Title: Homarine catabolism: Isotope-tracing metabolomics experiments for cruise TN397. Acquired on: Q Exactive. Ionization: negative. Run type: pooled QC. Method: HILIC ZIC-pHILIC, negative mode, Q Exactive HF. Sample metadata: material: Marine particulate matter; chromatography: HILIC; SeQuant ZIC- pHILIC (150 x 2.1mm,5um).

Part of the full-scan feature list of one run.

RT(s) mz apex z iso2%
88 221.0817 1.1e5 - -
88 93.0447 9.8e4 - -
88 196.0623 9.2e4 - -
88 199.0733 8.5e4 - -
88 213.1493 8.0e4 - -
88 116.0342 6.8e4 - -
88 117.0447 6.4e4 - -
88 137.0711 6.3e4 - -
89 351.2180 1.7e5 - -
89 155.1070 1.1e5 - -
89 211.1335 6.0e4 - -
90 177.0915 3.6e5 - -
90 214.0802 2.0e5 - -
90 199.0974 1.0e5 - -
90 129.0147 6.8e4 - -
90 226.9952 6.4e4 - -
90 126.0299 5.5e4 - -
91 319.1400 4.6e5 1 -
91 225.0073 2.8e5 - -
92 173.0224 1.6e5 - -
93 243.1715 1.9e5 - -
93 179.0344 1.9e5 - -
93 85.0396 9.0e4 - -
94 183.1021 1.1e5 - -
94 163.0757 1.0e5 - -
95 141.0912 1.2e5 - -
95 117.0910 9.9e4 - -
95 176.9969 7.0e4 - -
95 91.0389 6.4e4 - -
95 123.9708 5.5e4 - -
95 123.9934 4.4e4 - -
95 76.0028 1.8e5 - -
95 61.0359 1.3e5 - -
95 164.0823 1.3e5 - -
95 61.0043 1.2e5 - -
95 311.1870 1.1e5 - -
95 61.0368 9.8e4 - -
95 80.0242 9.2e4 - -
95 375.1664 6.3e4 - -
96 214.9685 2.5e5 - -
96 165.0186 1.6e5 - -
96 185.1179 1.1e5 - -
97 61.0270 1.2e5 - -
98 159.0067 1.9e5 - -
98 201.1492 1.3e5 - -
98 151.0392 1.2e5 - -
98 291.1607 9.8e4 - -
99 197.0815 3.3e5 - -
99 61.1149 2.9e5 - -
99 242.1763 2.7e5 - -
99 165.0403 1.0e5 - -
99 187.0976 8.1e4 - -
100 171.1020 4.1e5 - -
100 158.0075 3.3e5 - -
100 63.9914 8.6e4 - -
100 211.9121 8.4e4 - -
101 210.0592 2.6e5 - -
101 141.0006 1.7e5 - -
101 93.0195 1.2e5 - -
101 200.0937 1.2e5 - -
101 112.0142 1.1e5 - -
101 183.0669 9.2e4 - -
101 173.1178 8.3e4 - -
101 95.9511 7.9e4 - -
101 121.0590 7.4e4 - -
101 128.0092 6.7e4 - -
102 145.0862 2.2e5 - -
102 100.0029 1.1e5 - -
102 212.2362 8.1e4 - -
102 127.0754 6.1e4 - -
104 112.9845 2.7e5 - -
104 229.1556 1.8e5 - -
104 153.0912 8.3e4 - -
104 78.9177 7.5e4 - -
104 91.0389 6.8e4 - -
104 147.0838 6.4e4 - -
105 227.0923 3.4e5 - -
105 300.1820 2.0e5 - -
105 210.0783 7.3e4 - -
105 96.0192 6.5e4 - -
105 212.1339 4.7e4 - -
106 179.0344 9.0e4 - -
108 255.0875 3.0e5 - -
108 97.0087 1.0e5 - -
108 134.8937 7.9e4 - -
108 157.0114 7.5e4 - -
109 224.9848 1.8e5 - -
109 116.0342 6.8e4 - -
110 129.0547 2.5e5 - -
110 179.0380 1.2e5 - -
110 199.0067 1.1e5 - -
110 61.0271 1.1e5 - -
110 211.0974 8.0e4 - -
110 226.9878 5.3e4 - -
111 137.0235 3.0e5 - -
111 61.9981 1.6e5 - -
111 98.0349 1.6e5 - -
111 183.1021 1.4e5 - -
111 68.0242 1.2e5 - -
111 180.0331 1.1e5 - -
